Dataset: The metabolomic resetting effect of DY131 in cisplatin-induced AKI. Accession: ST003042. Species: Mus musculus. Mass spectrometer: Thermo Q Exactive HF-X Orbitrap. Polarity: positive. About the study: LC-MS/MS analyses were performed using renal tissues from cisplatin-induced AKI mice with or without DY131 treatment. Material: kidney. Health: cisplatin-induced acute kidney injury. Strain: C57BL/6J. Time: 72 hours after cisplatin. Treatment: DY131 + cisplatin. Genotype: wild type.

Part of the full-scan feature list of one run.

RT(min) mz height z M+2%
0.66 768.6 7.5e6 1 25
0.66 780.5 2.6e6 - -
0.66 764.6 2.0e6 - -
0.66 804.5 1.8e6 - -
0.66 774.5 1.7e6 1 -
0.66 750.5 9.7e5 1 -
0.67 782.6 3.7e7 1 -
0.67 784.6 1.5e7 1 -
0.67 786.6 9.9e6 1 18
0.67 744.6 2.4e6 1 -
0.67 724.5 1.4e6 1 15
0.67 748.5 1.4e6 1 -
0.67 145.0 1.2e6 - -
0.67 184.1 1.1e6 - -
0.67 746.6 9.8e5 1 -
0.69 758.6 1.9e7 1 -
0.69 760.6 6.8e6 - -
0.69 756.6 1.1e6 - -
0.73 884.5 6.8e5 1 23
0.76 385.3 3.4e6 1 4
0.79 122.1 4.5e6 - -
0.79 337.3 2.6e6 1 -
0.79 339.3 1.1e6 1 -
0.82 104.1 2.4e6 - -
0.83 173.1 8.7e5 - -
0.85 134.1 9.8e5 - -
0.87 90.1 1.7e6 - -
0.87 175.1 1.0e6 1 -
0.88 87.1 5.1e5 - -
0.93 194.1 6.0e5 - -
0.94 108.1 8.6e6 1 -
0.94 125.1 6.4e6 1 -
0.96 316.3 1.4e6 1 -
1.00 134.1 5.4e6 1 -
1.00 288.3 4.5e6 1 -
1.00 97.0 4.3e5 - -
1.02 123.1 5.2e8 1 -
1.02 164.1 3.4e6 1 -
1.02 119.1 1.8e6 - -
1.02 274.3 1.7e6 - -
1.02 80.0 1.1e6 - -
1.03 761.6 2.8e6 - -
1.03 814.6 1.4e6 - -
1.03 120.1 1.2e6 - -
1.03 854.6 1.1e6 1 -
1.03 122.7 9.8e5 - -
1.03 96.0 6.0e5 - -
1.05 818.6 1.1e7 1 20
1.05 834.6 5.4e6 1 27
1.05 816.6 5.2e6 1 -
1.05 832.6 4.1e6 1 -
1.05 734.6 4.0e6 1 12
1.05 790.6 3.3e6 - -
1.05 766.6 2.5e6 1 -
1.05 577.5 1.6e6 1 -
1.05 732.6 1.1e6 - -
1.05 87.1 5.9e5 - -
1.06 792.6 4.3e7 1 16
1.06 808.6 9.3e6 1 -
1.06 810.6 8.0e6 1 17
1.06 830.6 4.1e6 1 -
1.06 130.1 1.7e6 - -
1.06 774.5 1.4e6 1 -
1.06 750.5 7.9e5 - -
1.06 772.5 6.9e5 - -
1.06 749.5 5.2e5 - -
1.06 781.6 4.9e5 - -
1.06 101.1 4.8e5 - -
1.09 778.6 6.4e5 - -
1.11 768.6 2.9e6 1 -
1.11 795.6 1.6e6 - -
1.14 806.6 3.2e7 1 -
1.24 112.1 5.3e5 - -
1.24 114.1 5.2e5 - -
1.33 111.1 1.0e7 - -
1.35 110.1 7.8e5 - -
1.36 147.1 9.8e5 - -
1.36 791.6 8.2e5 - -
1.36 814.6 7.5e5 - -
1.36 104.1 7.0e5 - -
1.41 282.3 3.9e6 1 -
1.41 300.3 2.8e6 1 -
1.42 153.1 1.7e6 1 -
1.45 280.3 3.1e6 1 -
1.45 299.1 4.6e5 - -
1.51 136.1 9.7e5 1 -
1.51 161.1 6.4e5 - -
1.53 756.6 4.9e5 1 -
1.54 804.5 5.2e5 - -
1.56 250.1 3.0e6 1 -
1.59 298.1 4.1e6 - -
1.59 136.1 1.4e6 - -
1.63 145.0 1.2e6 - -
1.63 114.1 5.2e5 - -
1.68 87.1 6.9e5 - -
1.97 764.5 9.2e5 - -
1.97 795.6 5.8e5 - -
1.98 147.0 4.4e5 - -
2.15 765.5 4.8e5 - -
2.22 740.5 1.8e6 1 -
